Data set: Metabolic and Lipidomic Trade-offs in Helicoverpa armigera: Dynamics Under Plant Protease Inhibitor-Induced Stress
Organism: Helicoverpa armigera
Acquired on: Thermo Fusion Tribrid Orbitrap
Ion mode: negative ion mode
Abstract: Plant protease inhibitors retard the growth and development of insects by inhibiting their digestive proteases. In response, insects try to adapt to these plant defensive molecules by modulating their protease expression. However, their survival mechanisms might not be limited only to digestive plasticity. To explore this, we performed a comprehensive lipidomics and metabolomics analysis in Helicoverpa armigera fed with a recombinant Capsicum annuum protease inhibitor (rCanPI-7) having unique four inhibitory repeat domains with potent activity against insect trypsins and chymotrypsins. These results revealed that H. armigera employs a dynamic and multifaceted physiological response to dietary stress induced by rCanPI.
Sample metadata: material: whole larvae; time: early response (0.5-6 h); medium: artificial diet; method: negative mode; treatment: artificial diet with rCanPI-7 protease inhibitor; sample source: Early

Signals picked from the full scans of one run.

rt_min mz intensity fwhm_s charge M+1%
12.49 866.5508 4.1e4 14 1 46
12.49 563.5050 3.8e4 16 1 35
12.49 937.5887 3.5e4 23 1 52
12.49 395.3894 3.3e4 11 - -
12.49 784.5864 3.2e4 18 1 64
12.49 626.5281 2.6e4 12 - -
12.49 639.5210 2.6e4 9 - -
12.49 888.6786 1.9e4 12 - -
12.49 882.5857 1.2e4 16 - -
12.49 589.5208 9.6e3 11 - -
12.52 696.5789 1.6e4 23 - -
12.52 1016.4998 1.2e4 27 - -
12.55 467.4470 5.8e4 12 - -
12.55 1026.5252 5.4e4 16 1 56
12.55 665.5368 4.6e4 12 1 29
12.55 1094.5126 2.5e4 16 1 57
12.55 655.5086 2.1e4 9 - -
12.55 980.5841 2.0e4 16 1 64
12.55 934.5376 1.8e4 16 - -
12.55 814.5317 1.8e4 11 - -
12.55 830.6303 1.6e4 12 - -
12.55 609.5122 1.1e4 12 - -
12.55 949.5200 1.1e4 30 - -
12.55 967.7715 1.1e4 25 - -
12.58 799.5674 6.5e4 16 1 27
12.58 912.5960 6.0e4 18 1 53
12.58 889.6266 4.9e4 16 1 41
12.58 957.6120 1.0e4 27 - -
12.60 646.5552 9.6e4 14 1 51
12.60 777.6112 8.2e4 14 - -
12.60 840.5733 6.7e4 16 1 43
12.60 610.5775 3.3e4 14 1 39
12.60 616.5446 2.4e4 14 - -
12.60 828.6581 2.0e4 12 - -
12.60 882.5383 1.7e4 30 - -
12.60 760.6038 1.3e4 19 - -
12.60 743.5624 1.3e4 16 - -
12.60 1163.7470 1.2e4 48 - -
12.66 700.6109 4.9e4 14 - -
12.66 724.5718 4.7e4 14 1 52
12.66 736.5717 3.3e4 14 - -
12.66 1028.5407 2.9e4 43 - -
12.66 1189.7614 2.9e4 55 1 48
12.66 827.5893 1.7e4 16 - -
12.66 815.5544 1.7e4 16 1 57
12.69 960.5532 6.4e4 34 1 54
12.69 670.5554 6.1e4 16 1 45
12.69 846.6667 5.0e4 12 - -
12.69 658.5553 4.8e4 16 1 51
12.69 780.5917 4.8e4 14 1 58
12.69 748.5719 4.6e4 16 1 51
12.69 634.5783 2.7e4 10 - -
12.69 649.5553 1.1e4 10 - -
12.69 895.5513 9.6e3 11 - -
12.72 650.5734 7.0e4 14 1 43
12.72 622.5782 1.9e4 14 - -
12.72 955.7247 1.3e4 21 1 69
12.72 592.5668 1.1e4 12 - -
12.72 883.5413 9.3e3 27 - -
12.75 874.5795 7.0e4 21 1 50
12.75 901.6258 5.0e4 18 1 61
12.75 706.5611 3.6e4 14 1 47
12.75 866.5891 2.8e4 14 1 60
12.75 942.5666 2.5e4 18 - -
12.75 1002.7536 2.5e4 14 1 62
12.75 969.6142 1.6e4 23 1 57
12.75 208.1514 1.2e4 16 - -
12.75 495.4419 9.7e3 9 - -
12.78 768.5917 8.6e4 14 1 48
12.78 913.6259 6.5e4 18 1 49
12.78 744.5918 4.3e4 16 1 49
12.78 976.7369 2.5e4 16 1 68
12.78 451.4522 1.7e4 18 - -
12.78 666.6045 1.2e4 7 - -
12.78 916.5680 1.1e4 12 - -
12.81 822.5804 9.1e4 14 1 54
12.81 527.4472 7.1e4 11 1 34
12.81 884.6006 4.1e4 18 1 51
12.81 958.5548 3.1e4 13 1 46
12.81 1094.5289 1.5e4 38 - -
12.81 802.5243 1.5e4 14 - -
12.81 1007.7324 1.3e4 13 1 61
12.81 755.5156 1.1e4 16 - -
12.81 720.4802 1.1e4 9 - -
12.84 793.6003 5.8e4 20 1 46
12.84 1104.5567 5.6e4 36 1 56
12.84 890.5676 5.3e4 16 1 53
12.84 832.5710 3.2e4 16 1 52
12.84 981.6137 2.8e4 16 1 45
12.84 740.6418 2.4e4 11 - -
12.84 1026.5428 2.2e4 22 1 49
12.84 929.5751 2.0e4 29 - -
12.84 952.5866 1.1e4 18 - -
12.87 815.6288 8.1e4 20 1 43
12.87 630.5604 7.3e4 16 1 48
12.87 1007.5907 6.3e4 22 1 53
12.87 806.6365 5.8e4 13 1 15
12.87 660.5708 4.2e4 14 1 46
12.87 861.5872 3.5e4 20 1 42
12.87 1172.5440 2.8e4 42 1 45
12.87 708.5765 2.1e4 16 1 55
12.87 997.5622 1.1e4 27 - -
12.87 1020.6142 1.0e4 29 - -
12.90 672.5707 8.8e4 16 1 44
12.90 716.5970 5.5e4 16 1 42
12.90 770.6075 4.6e4 14 1 50
12.90 714.6265 4.5e4 11 1 47
12.90 694.5995 4.1e4 16 1 57
12.90 1075.5778 2.6e4 31 - -
12.90 738.5865 2.6e4 13 1 47
12.90 952.6269 2.5e4 23 - -
12.90 636.5938 2.5e4 14 - -
12.90 817.5774 2.1e4 14 - -
12.90 824.6179 1.7e4 16 1 52
12.90 883.6156 1.6e4 18 - -
12.90 624.5928 1.6e4 7 - -
12.90 917.5864 1.5e4 36 - -
12.90 786.6017 1.4e4 16 - -
12.90 675.5707 1.4e4 16 - -
12.93 743.6055 4.1e4 22 1 36
12.96 641.5364 4.0e4 11 1 38
12.96 952.7375 2.1e4 14 - -
12.96 1164.5155 1.1e4 49 - -
12.99 848.5950 3.2e4 22 1 80
12.99 631.5078 1.9e4 11 - -
12.99 221.1544 9.1e3 73 - -
13.02 994.5978 8.0e4 23 1 55
13.02 835.6540 8.0e4 16 1 56
13.02 1062.5853 5.2e4 25 1 53
13.02 931.7245 4.8e4 11 1 66
13.02 894.5808 4.2e4 16 1 48
13.02 978.7525 3.8e4 18 1 75
13.02 1130.5725 2.7e4 25 1 68
13.02 724.6105 2.4e4 27 1 49
13.02 903.6421 2.3e4 14 - -
13.02 916.5831 2.1e4 18 - -
13.02 1096.5274 1.9e4 49 1 47
13.02 642.5591 1.7e4 16 1 43
13.02 1076.5815 1.5e4 25 - -
13.02 1143.5655 1.5e4 33 - -
13.02 812.6170 1.4e4 11 - -
13.02 984.5706 1.4e4 25 1 68
13.02 921.6955 1.1e4 18 - -
13.05 850.5936 4.9e4 14 1 56
13.05 754.6566 4.1e4 13 1 60
13.05 1004.7685 3.3e4 16 1 64
13.05 918.5816 2.3e4 16 1 44
13.05 962.5675 2.0e4 16 1 60
13.05 986.5694 1.9e4 18 - -
13.05 953.7414 1.4e4 31 - -
13.05 1030.5549 1.3e4 26 - -
13.05 947.7119 1.2e4 41 1 96
13.05 423.4206 1.2e4 9 - -
13.05 1198.5597 1.1e4 29 - -
13.08 443.2474 1.4e4 11 - -
13.11 752.6018 4.6e4 14 1 52
13.11 701.6048 2.5e4 20 - -
13.11 771.5928 2.2e4 11 - -
13.11 638.6083 2.0e4 11 - -
13.11 563.4656 9.8e3 9 - -
13.11 1098.5417 9.8e3 20 - -
13.14 740.6410 8.1e4 11 1 47
13.14 696.6147 7.5e4 13 1 48
13.14 873.6282 6.9e4 34 1 49
13.14 800.6178 6.7e4 15 - -
13.14 711.6337 6.0e4 24 1 22
13.14 708.6148 5.9e4 16 1 50
13.14 784.6234 5.4e4 13 1 52
13.14 644.5754 2.8e4 15 1 43
13.14 1051.6162 2.1e4 16 1 60
13.14 1009.6030 2.1e4 31 1 44
13.14 868.6049 1.5e4 18 - -
13.14 699.5886 1.4e4 27 - -
13.14 852.6081 1.3e4 20 - -
13.14 678.6041 1.1e4 7 - -
13.17 915.6415 7.9e4 16 1 52
13.17 941.6155 3.6e4 33 1 56
13.17 718.6122 1.9e4 11 1 61
13.17 686.5862 1.5e4 13 1 59
13.17 730.6120 1.4e4 13 - -
13.17 734.5916 1.3e4 7 - -
13.17 739.6098 1.1e4 7 - -
13.20 656.5742 4.5e4 11 1 64
13.20 842.6274 4.4e4 40 - -
13.20 983.6288 4.2e4 16 1 43
13.20 785.6078 1.7e4 9 - -
13.20 829.5512 1.5e4 11 1 56
13.20 780.5800 1.2e4 9 - -
13.20 837.6251 1.2e4 13 - -
13.20 859.6521 1.2e4 24 - -
13.20 1187.5917 9.9e3 16 - -
13.20 1119.6042 9.3e3 16 - -
13.23 826.6329 7.5e4 13 1 48
13.23 914.6091 3.5e4 18 1 47
13.23 1077.5905 1.2e4 29 - -
13.26 953.6179 2.0e4 16 1 67
13.26 765.6246 2.0e4 11 1 55
13.26 768.6721 2.0e4 13 1 62
13.26 925.7282 1.7e4 11 1 53
13.26 909.7399 1.3e4 13 - -
13.26 1162.5152 1.0e4 45 - -
13.29 698.6313 3.1e4 22 1 50
13.29 923.7112 2.5e4 13 1 55
13.29 951.7432 2.5e4 15 - -
13.29 949.7273 2.5e4 33 1 92
13.29 820.6070 2.4e4 27 1 45
13.29 982.5954 2.0e4 15 1 42
13.29 604.8712 1.9e4 68 - -
13.29 388.1174 1.6e4 97 - -
13.29 1021.6058 1.4e4 18 - -
13.29 833.3824 1.1e4 13 - -
13.32 980.7681 6.6e4 15 1 56
13.32 712.6465 5.3e4 20 - -
13.32 658.5910 5.2e4 11 1 48
13.32 738.6614 3.4e4 11 1 44
13.32 700.6014 2.7e4 13 - -
13.32 1033.6050 1.2e4 18 - -
13.35 338.1969 4.8e4 111 - -
13.35 680.6194 4.1e4 13 1 51
13.35 1006.7837 3.5e4 14 1 68
13.35 742.6568 3.1e4 11 1 52
13.35 965.6178 1.9e4 20 - -
13.35 1048.7555 1.1e4 13 - -
13.38 897.6308 4.8e4 20 1 54
13.38 659.5385 2.1e4 11 1 54
13.38 1101.5925 1.1e4 16 - -
13.41 341.1085 4.0e4 105 - -
13.41 468.8961 2.8e4 68 - -
13.41 378.9179 1.8e4 82 - -
13.41 491.3590 1.8e4 84 - -
13.41 669.5672 1.8e4 11 - -
13.41 582.8805 1.3e4 60 - -
13.41 295.1824 9.2e3 36 - -
13.44 849.6697 7.4e4 18 1 50
13.44 783.6290 4.5e4 11 1 44
13.44 782.6877 2.9e4 12 1 36
13.44 917.6568 1.8e4 21 1 59
13.44 739.6399 1.6e4 12 - -
13.44 514.8926 1.5e4 66 - -
13.44 672.8586 1.5e4 36 - -
13.44 985.6429 1.3e4 27 - -
13.44 966.6216 9.7e3 20 - -
13.47 536.8836 2.3e4 68 - -
13.47 446.9053 1.6e4 70 - -
13.47 793.8631 1.0e4 31 - -
13.47 378.2761 9.3e3 55 - -
13.50 455.1014 4.6e4 85 - -
13.50 860.8465 3.4e4 36 1 20
13.50 872.6386 2.2e4 20 1 42
13.53 819.6591 6.0e4 18 1 47
13.53 453.9256 5.0e4 69 - -
13.53 682.6352 3.1e4 12 1 49
13.53 724.6457 2.1e4 25 1 43
13.53 726.6621 1.7e4 12 1 52
13.53 861.6688 1.5e4 18 1 49
13.53 910.6145 1.1e4 38 - -
13.53 752.6770 9.7e3 11 - -
13.56 756.6719 3.1e4 14 1 54
13.56 236.1052 2.3e4 97 - -
13.56 523.0887 2.0e4 84 - -
13.56 828.6485 1.8e4 12 - -
13.56 873.6694 1.3e4 18 - -
13.56 774.7988 1.2e4 32 - -
13.56 897.5657 1.0e4 37 - -
13.56 740.8462 9.6e3 32 - -
13.56 310.1737 9.1e3 95 - -
13.59 294.1789 9.3e4 102 - -
13.59 694.6350 5.8e4 12 1 43
13.59 792.8594 5.7e4 36 - -
13.59 523.5090 5.0e4 12 - -
13.59 636.8270 3.5e4 36 - -
13.59 850.8177 3.0e4 34 - -
13.59 716.8399 2.1e4 34 - -
13.59 767.6400 1.7e4 12 - -
13.59 785.6455 1.6e4 11 1 49
13.59 405.2025 1.4e4 57 - -
13.59 439.8878 1.2e4 73 - -
13.59 986.7924 9.8e3 32 - -
13.62 782.8306 5.5e4 32 1 12
13.62 379.2682 2.8e4 76 - -
13.62 928.8341 1.8e4 32 - -
13.62 982.7828 1.7e4 16 1 73
13.62 605.8874 1.7e4 34 - -
13.62 964.7912 1.5e4 11 - -
13.62 310.9306 1.2e4 80 - -
13.65 377.2724 4.5e4 107 - -
13.65 704.8144 3.3e4 23 - -
13.65 570.8363 3.1e4 59 - -
13.65 818.6272 2.4e4 22 1 44
13.65 657.8881 2.1e4 35 1 43
13.65 772.8018 2.1e4 34 - -
13.65 918.8051 2.0e4 31 - -
13.65 377.0852 1.5e4 75 - -
13.65 840.7889 1.4e4 23 - -
13.65 1076.7860 1.2e4 9 - -
13.65 673.8748 1.1e4 48 - -
13.65 908.7762 9.9e3 27 - -
13.65 996.8210 9.7e3 37 - -
13.65 842.7860 9.1e3 21 - -
13.68 714.8432 7.9e4 32 1 11
13.68 1008.7991 4.1e4 11 1 70
13.68 638.8239 2.6e4 48 - -
13.68 537.8997 2.3e4 63 - -
13.68 967.6333 2.0e4 20 1 61
13.68 706.8113 1.8e4 48 - -
13.68 527.8709 1.2e4 64 - -
13.68 626.7980 1.2e4 31 - -
13.68 852.8152 1.2e4 32 - -
13.68 558.8106 1.1e4 42 - -
13.68 560.8078 1.1e4 30 - -
13.68 595.8586 9.9e3 29 - -
13.71 512.8775 6.2e4 64 - -
13.71 899.6462 4.8e4 18 1 51
13.71 696.6509 4.6e4 12 1 52
13.71 1064.5998 2.8e4 23 1 49
13.71 1132.5869 1.6e4 23 - -
13.71 590.9016 1.6e4 34 - -
13.71 770.6877 1.4e4 10 1 66
13.71 766.6927 1.4e4 12 1 43
13.71 1035.6209 1.3e4 20 1 50
13.71 311.1684 1.2e4 92 - -
13.71 594.8423 1.0e4 63 - -
13.71 686.6222 9.3e3 8 - -
13.74 928.6252 8.1e4 21 1 54
13.74 996.6122 4.0e4 23 1 52
13.74 740.6774 2.8e4 13 1 30
13.74 708.6508 1.6e4 13 1 50
13.74 456.1048 1.1e4 72 - -
13.74 507.8752 1.0e4 69 - -
13.74 1103.6078 1.0e4 15 1 92
13.82 409.3107 1.6e4 72 - -
13.82 755.6765 1.2e4 11 - -
13.82 850.6099 1.2e4 20 - -
13.82 918.5970 1.1e4 21 - -
13.82 903.6127 9.6e3 20 - -
13.85 794.6214 5.3e4 11 1 53
13.85 835.6264 2.7e4 23 1 29
13.85 912.6685 1.6e4 18 1 49
13.87 362.1662 1.0e4 85 - -
13.87 428.9609 9.8e3 57 - -
13.90 710.6665 1.6e4 10 1 55
13.90 784.7031 1.5e4 11 1 48
13.90 980.6172 1.2e4 19 1 59
13.92 568.8395 4.5e4 64 - -
13.92 992.8033 1.0e4 11 1 67
13.95 844.6428 7.8e4 25 1 52
13.95 309.1704 4.8e4 121 - -
13.95 469.9123 2.8e4 66 - -
13.95 391.8962 1.5e4 63 - -
13.95 722.6662 1.5e4 12 1 54
13.95 1090.6152 1.4e4 21 1 62
13.95 754.6927 1.1e4 11 1 53
13.95 371.9005 1.1e4 85 - -
13.98 834.6782 2.4e4 22 - -
13.98 912.6303 2.0e4 23 1 67
13.98 720.5845 1.6e4 8 - -
13.98 325.1839 1.4e4 94 - -
13.98 312.9725 1.2e4 86 - -
13.98 875.6849 9.2e3 23 1 68
14.01 385.9382 4.0e4 69 1 39
14.01 1022.6280 2.4e4 22 - -
14.01 901.6619 1.6e4 20 1 62
14.01 341.1453 1.5e4 105 - -
14.01 230.8996 1.2e4 39 - -
14.03 954.6406 4.1e4 23 1 56
14.03 318.9517 1.3e4 65 - -
14.03 265.1477 1.2e4 88 - -
14.03 591.0762 1.1e4 71 - -
14.06 887.6568 8.6e4 24 1 30
14.06 833.6749 5.0e4 21 - -
14.06 268.9828 1.1e4 102 - -
14.06 387.1506 1.0e4 59 - -
14.08 766.6924 9.1e3 12 - -
14.10 724.6820 1.7e4 12 1 57
14.12 367.9060 2.3e4 75 - -
14.12 299.9187 1.7e4 74 - -
14.12 768.7083 1.4e4 12 1 63
14.13 454.9264 2.1e4 68 - -
14.13 323.9088 1.3e4 64 - -
14.13 1023.6313 1.3e4 26 - -
14.13 863.6794 1.1e4 12 1 55
14.13 736.6818 9.5e3 11 1 61
14.16 339.1999 1.8e4 101 - -
14.16 435.8934 1.4e4 70 - -
14.16 375.9094 1.3e4 63 - -
14.16 783.7076 1.3e4 12 - -
14.16 332.9215 1.2e4 78 - -
14.16 424.8328 1.0e4 26 - -
14.16 286.8611 9.9e3 13 - -
14.18 376.9031 6.6e4 62 - -
14.18 432.8646 5.4e4 55 1 6
14.18 500.8520 5.4e4 61 - -
14.18 364.8772 3.8e4 60 - -
14.18 492.8201 1.4e4 28 - -
14.18 1132.6795 1.2e4 12 1 72
14.18 772.8019 1.2e4 9 - -
14.18 422.8360 1.1e4 55 - -
14.21 366.8742 3.0e4 57 - -
14.21 298.8869 2.8e4 57 - -
14.21 459.8836 1.6e4 57 - -
